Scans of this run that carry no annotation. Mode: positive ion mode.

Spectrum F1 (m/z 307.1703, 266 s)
164.073 100; 124.078 82; 136.078 54; 138.093 50;
182.084 38; 166.089 28; 184.100 18; 152.073 13;
126.093 11; 96.082 9; 95.087 4; 289.158 4

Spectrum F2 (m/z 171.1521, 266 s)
171.152 100; 72.045 96; 89.072 77; 83.087 31;
55.055 27; 111.082 11; 148.980 8; 125.098 8;
130.968 6; 107.087 6; 100.114 5; 93.071 5;
69.071 5; 81.071 4; 74.025 3; 62.026 3

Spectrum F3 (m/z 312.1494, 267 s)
124.078 100; 312.149 33; 138.094 22; 294.137 20;
166.089 20; 96.082 9; 276.127 9; 110.062 9;
234.116 8; 206.121 5; 126.093 4; 194.121 3

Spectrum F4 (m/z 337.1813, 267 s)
164.073 100; 182.084 89; 136.078 57; 124.078 17;
96.082 4

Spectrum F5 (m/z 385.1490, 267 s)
180.105 100; 303.175 36; 124.078 27; 138.093 8;
120.083 5; 121.090 4; 162.094 3

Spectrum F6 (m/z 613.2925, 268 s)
462.274 100; 126.024 73; 480.285 56; 498.296 44;
337.257 38; 209.136 24; 319.246 21; 516.306 20;
227.146 17; 199.151 14; 208.067 14; 159.119 12;
145.103 11; 213.167 11; 157.104 11; 107.087 10;
105.072 9; 185.136 9; 227.182 9; 183.120 8;
119.087 8; 133.103 8; 93.071 8; 95.087 7;
171.120 7; 81.071 7; 147.119 6; 121.103 6;
211.151 6; 225.166 5; 109.103 5; 169.104 5;
241.198 5; 143.088 5; 533.333 4; 79.055 4

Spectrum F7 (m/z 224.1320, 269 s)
224.132 100; 93.071 63; 165.057 32; 121.067 23;
79.055 21; 91.056 19; 58.066 13; 73.066 8;
60.082 8; 119.051 7; 95.050 4; 155.977 4;
59.050 4; 113.966 3; 105.046 3; 200.976 3;
103.056 3; 159.972 3; 141.960 2

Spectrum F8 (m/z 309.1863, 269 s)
83.087 100; 126.093 100; 291.175 74; 55.055 61;
166.089 57; 184.100 20; 309.186 15; 138.093 15;
114.130 12; 95.087 7; 156.140 5

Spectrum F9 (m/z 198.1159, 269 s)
124.078 100; 198.115 45; 138.094 25; 110.062 11;
166.089 8; 96.082 8; 121.066 3; 93.071 3;
152.109 3

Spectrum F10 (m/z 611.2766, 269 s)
478.269 100; 126.024 74; 514.291 62; 335.241 56;
460.258 37; 496.280 28; 531.317 20; 208.067 20;
317.232 17; 157.104 14; 345.184 14; 227.146 14;
353.252 13; 235.152 12; 209.136 12; 253.163 11;
70.066 10; 95.087 9; 183.119 9; 185.135 9;
197.135 8; 171.119 8; 55.055 8; 169.104 8;
159.120 8; 199.151 8; 145.103 8; 225.167 7;
211.151 7; 143.088 7; 121.103 7; 223.151 7;
229.162 6; 119.088 6; 108.013 6; 81.071 6

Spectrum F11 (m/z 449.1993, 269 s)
308.117 100; 216.105 37; 262.111 19; 290.107 19;
162.094 19; 244.100 14; 124.078 9; 206.084 8;
180.104 8; 86.098 7; 120.082 5; 101.025 4;
188.074 4; 174.094 4; 72.082 4; 70.066 4;
188.110 4

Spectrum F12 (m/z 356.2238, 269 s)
72.082 100; 116.072 99; 70.066 32; 124.078 12;
55.055 10; 125.085 7; 338.164 6; 86.098 6;
241.158 4; 210.115 4; 213.164 3

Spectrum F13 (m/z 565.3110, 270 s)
565.310 100; 344.177 78; 343.171 65; 285.163 30;
164.073 18; 211.126 16; 136.078 13; 225.142 12;
72.082 10; 440.221 9; 468.253 9; 120.083 9;
271.147 8; 70.066 8; 441.233 8; 212.135 7;
55.055 7; 283.149 6; 180.105 6; 270.140 5;
86.098 5; 126.093 4; 258.136 4; 143.944 4

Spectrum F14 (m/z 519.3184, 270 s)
466.269 100; 126.024 66; 323.242 26; 448.258 20;
281.230 15; 159.119 14; 484.280 13; 133.103 11;
105.071 11; 95.087 10; 119.087 10; 161.135 9;
121.103 9; 107.087 9; 145.104 8; 109.103 8;
147.119 8; 341.253 7; 81.071 7; 199.151 7;
305.230 6; 185.135 6; 157.103 6; 93.071 6;
299.241 5; 173.135 5; 135.119 5; 197.135 5;
67.055 4; 108.013 4; 175.151 4; 211.151 4;
263.183 4; 149.134 4; 131.087 4; 187.151 4

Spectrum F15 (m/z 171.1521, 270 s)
72.046 100; 89.072 92; 171.152 85; 83.087 26;
55.055 24; 111.082 11; 148.979 7; 89.941 5;
125.098 5; 93.071 5; 79.055 4; 88.076 4;
126.093 3; 86.068 3; 100.114 3; 107.087 3;
75.037 3; 69.071 3

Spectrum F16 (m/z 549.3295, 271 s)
460.258 100; 478.269 82; 126.024 78; 335.242 60;
496.279 44; 317.230 23; 514.288 23; 209.136 17;
157.104 16; 183.119 15; 225.167 15; 235.152 15;
105.071 14; 197.136 13; 93.071 13; 353.251 13;
227.147 12; 199.151 11; 208.067 11; 86.098 11;
211.151 11; 159.119 10; 119.087 10; 143.088 10;
120.083 9; 169.103 9; 131.087 9; 95.087 9;
135.119 9; 532.302 8; 155.087 7; 55.055 7;
253.163 7; 85.066 7; 123.083 6; 121.103 6

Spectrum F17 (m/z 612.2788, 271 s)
126.024 100; 479.273 77; 478.269 49; 515.292 44;
335.242 40; 336.246 35; 461.261 32; 514.291 32;
460.257 29; 70.066 26; 86.098 25; 208.067 23;
497.285 20; 157.104 16; 227.146 13; 462.274 13;
496.280 13; 183.120 12; 55.055 11; 532.319 11;
119.087 11; 209.135 11; 199.151 11; 353.252 11;
318.235 10; 317.231 9; 531.316 9; 169.104 9;
254.166 8; 197.135 8; 480.284 8; 133.103 8;
235.151 8; 354.255 7; 121.103 7; 236.155 7

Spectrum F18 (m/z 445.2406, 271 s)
137.062 100; 72.082 67; 250.147 56; 267.174 41;
445.239 38; 179.073 16; 249.163 3

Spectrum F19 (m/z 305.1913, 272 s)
180.105 100; 287.143 14; 138.093 11; 245.132 11;
120.083 10; 136.078 9; 121.090 8; 126.093 7;
83.087 7; 55.055 5; 200.111 3; 217.136 3

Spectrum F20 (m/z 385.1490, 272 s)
180.105 100; 303.175 37; 124.078 29; 138.093 10;
120.083 6; 162.094 3; 121.091 3

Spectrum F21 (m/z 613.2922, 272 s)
462.274 100; 126.024 71; 480.285 63; 498.296 42;
337.257 39; 209.136 20; 319.247 18; 516.306 18;
227.147 17; 208.067 15; 199.151 13; 159.119 12;
213.167 12; 105.071 10; 157.104 10; 107.087 10;
119.087 10; 81.071 9; 227.182 9; 95.087 9;
185.135 9; 133.103 8; 145.103 7; 211.151 7;
171.119 7; 131.088 6; 93.071 6; 241.198 6;
147.119 6; 109.103 6; 183.119 6; 121.103 6;
143.088 5; 225.167 5; 173.135 4; 161.135 4

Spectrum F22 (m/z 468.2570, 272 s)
344.178 100; 468.256 77; 285.164 48; 211.126 18;
343.170 16; 225.142 12; 271.148 11; 212.134 10;
270.140 8; 269.133 7; 283.147 5; 226.149 4;
164.073 4; 121.090 3; 108.082 3; 120.083 3

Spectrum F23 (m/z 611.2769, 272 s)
478.269 100; 126.024 76; 514.291 68; 335.241 49;
460.258 43; 496.280 31; 208.067 21; 531.318 20;
317.231 17; 353.251 15; 235.151 13; 227.147 12;
253.162 12; 157.103 11; 209.135 11; 183.119 10;
199.151 9; 197.136 8; 211.151 8; 169.104 7;
95.087 7; 185.135 7; 223.152 7; 171.119 7;
119.087 6; 225.167 6; 93.071 6; 143.087 5;
70.066 5; 55.055 5; 108.013 5; 105.071 5;
145.103 5; 81.071 5; 237.166 4; 159.119 4

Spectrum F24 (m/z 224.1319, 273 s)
224.132 100; 93.071 77; 165.057 43; 121.067 24;
91.056 22; 79.055 20; 58.066 17; 73.066 15;
60.082 10; 95.050 9; 119.051 9; 113.966 4;
200.975 4; 159.972 4; 141.961 4; 105.047 3;
155.977 3; 131.108 3; 59.050 3; 103.056 3;
77.039 2

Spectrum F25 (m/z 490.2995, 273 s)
137.062 100; 445.240 87; 72.082 71; 250.147 68;
267.174 34; 179.073 18; 249.163 3

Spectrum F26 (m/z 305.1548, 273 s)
180.105 100; 287.143 28; 245.132 22; 138.094 13;
136.078 10; 305.154 9; 121.091 8; 120.083 8;
200.110 8; 124.078 7; 126.093 6; 217.137 6;
166.089 6; 83.087 6; 95.087 5; 164.073 5;
55.055 5; 67.055 4; 108.082 4; 122.062 3;
162.094 3; 245.169 3; 214.125 3

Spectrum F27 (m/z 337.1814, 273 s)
164.073 100; 182.084 78; 136.078 53; 124.078 22;
96.082 5

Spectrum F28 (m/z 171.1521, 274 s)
171.152 100; 72.046 88; 89.072 76; 83.087 29;
55.055 27; 111.082 7; 100.113 6; 107.087 5;
125.098 4; 93.071 4; 112.029 3; 79.055 3;
90.067 3; 130.966 3

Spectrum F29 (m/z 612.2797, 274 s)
126.024 100; 479.273 67; 478.271 60; 515.294 43;
336.245 37; 335.242 37; 514.291 37; 208.067 31;
461.263 29; 460.258 28; 497.282 23; 496.280 15;
183.119 15; 157.104 15; 86.098 14; 227.147 13;
70.066 13; 317.230 13; 209.136 12; 199.151 12;
462.275 12; 353.252 11; 318.233 11; 225.167 11;
185.135 10; 532.323 10; 159.119 10; 235.152 10;
531.315 10; 169.104 10; 211.152 10; 480.284 10;
171.120 9; 119.087 9; 253.163 9; 95.087 9

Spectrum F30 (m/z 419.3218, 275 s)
71.087 100; 149.026 92; 57.071 51; 85.103 49;
86.098 13; 127.150 11; 301.109 4; 279.912 3

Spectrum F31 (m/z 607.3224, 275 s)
359.165 100; 482.235 52; 358.157 28; 589.310 28;
271.148 27; 607.320 19; 331.169 18; 464.226 17;
343.170 16; 299.145 15; 483.247 15; 465.233 14;
346.194 14; 86.098 11; 330.162 10; 333.188 10;
110.062 9; 269.133 9; 180.105 8; 164.073 7;
211.126 7; 152.073 7; 120.083 7; 166.089 6;
197.110 6; 136.078 6; 70.066 5; 348.213 5;
253.137 5; 135.070 5; 226.113 5; 198.118 4;
281.131 4; 270.138 4; 344.175 4; 212.133 4

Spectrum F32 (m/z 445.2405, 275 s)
137.062 100; 72.082 69; 250.147 60; 267.174 45;
445.240 39; 179.073 13; 249.164 5

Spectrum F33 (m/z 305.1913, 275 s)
180.105 100; 138.094 16; 166.089 16; 305.191 14;
124.077 13; 120.083 12; 287.143 11; 164.073 11;
136.078 11; 245.132 10; 108.083 8; 121.091 8;
67.055 8; 245.168 8; 95.087 8; 55.055 5;
182.083 5; 200.110 4; 162.094 4; 168.105 3;
83.087 3

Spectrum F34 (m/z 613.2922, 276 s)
462.274 100; 126.024 70; 480.285 59; 498.296 44;
337.257 36; 209.136 21; 319.247 20; 516.308 17;
227.147 15; 208.067 15; 199.151 14; 159.119 13;
157.104 11; 213.167 11; 145.104 10; 105.072 10;
81.071 10; 185.135 10; 107.087 9; 119.087 9;
133.103 9; 95.087 9; 227.182 9; 93.071 8;
171.119 8; 183.120 7; 211.151 7; 147.119 7;
131.088 6; 143.088 6; 121.103 6; 109.103 5;
161.135 5; 55.055 5; 67.055 5; 241.199 4

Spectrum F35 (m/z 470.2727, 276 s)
470.272 100; 345.186 60; 55.055 19; 166.089 18;
83.087 16; 285.164 13; 180.105 12; 126.094 8;
124.078 8; 152.073 8; 178.089 7; 212.133 5;
345.145 5; 211.126 4; 213.142 4; 70.066 4;
225.142 4; 160.078 4; 164.073 4; 182.084 4;
344.177 4; 286.166 3; 225.080 3; 272.156 3;
86.098 3; 132.083 3; 108.082 3; 346.186 3;
198.118 3; 209.085 2; 134.099 2; 120.083 2;
128.951 2

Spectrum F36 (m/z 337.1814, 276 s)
164.073 100; 182.084 92; 136.078 54; 124.078 23;
96.082 6

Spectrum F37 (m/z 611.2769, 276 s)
478.269 100; 126.024 81; 514.291 68; 335.242 55;
460.258 39; 496.279 27; 531.318 22; 208.067 20;
317.231 19; 227.146 16; 467.244 16; 592.328 15;
209.136 14; 157.103 13; 253.163 13; 235.152 11;
593.333 11; 353.252 10; 185.136 10; 199.151 10;
183.119 10; 119.087 9; 468.250 8; 197.135 8;
143.088 8; 145.104 8; 169.104 8; 55.055 8;
95.087 8; 171.119 7; 211.151 7; 131.087 7;
105.072 7; 159.119 7; 93.071 6; 81.071 6

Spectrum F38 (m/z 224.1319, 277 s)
224.131 100; 93.071 70; 165.057 41; 121.067 27;
79.055 24; 91.056 17; 58.066 13; 119.051 9;
60.082 7; 73.066 6; 155.977 6; 113.966 5;
105.046 5; 95.051 4; 200.975 4; 103.056 3;
159.972 3; 177.959 2

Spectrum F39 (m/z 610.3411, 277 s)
592.330 100; 467.245 100; 466.240 83; 591.327 50;
344.177 32; 126.024 28; 478.268 24; 468.255 23;
299.144 22; 514.289 20; 335.242 19; 271.148 17;
343.171 17; 211.126 17; 285.164 16; 610.338 15;
345.181 14; 300.147 13; 86.098 13; 360.169 11;
359.164 11; 335.204 11; 349.217 10; 531.322 10;
180.104 10; 469.258 10; 331.168 9; 136.078 9;
209.136 9; 301.160 9; 460.257 9; 152.073 9;
439.213 9; 212.133 9; 438.208 8; 317.231 8

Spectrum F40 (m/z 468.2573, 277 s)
344.178 100; 468.255 79; 285.164 47; 211.126 19;
343.170 18; 271.148 12; 225.142 12; 120.083 11;
212.133 10; 270.140 9; 269.133 8; 102.057 8;
110.073 7; 283.149 6; 84.046 6; 164.073 5;
104.055 5; 277.124 4; 224.133 4; 81.071 4;
182.084 4; 166.089 4; 156.079 3

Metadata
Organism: Mus musculus
Acquired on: Q Exactive
Dataset: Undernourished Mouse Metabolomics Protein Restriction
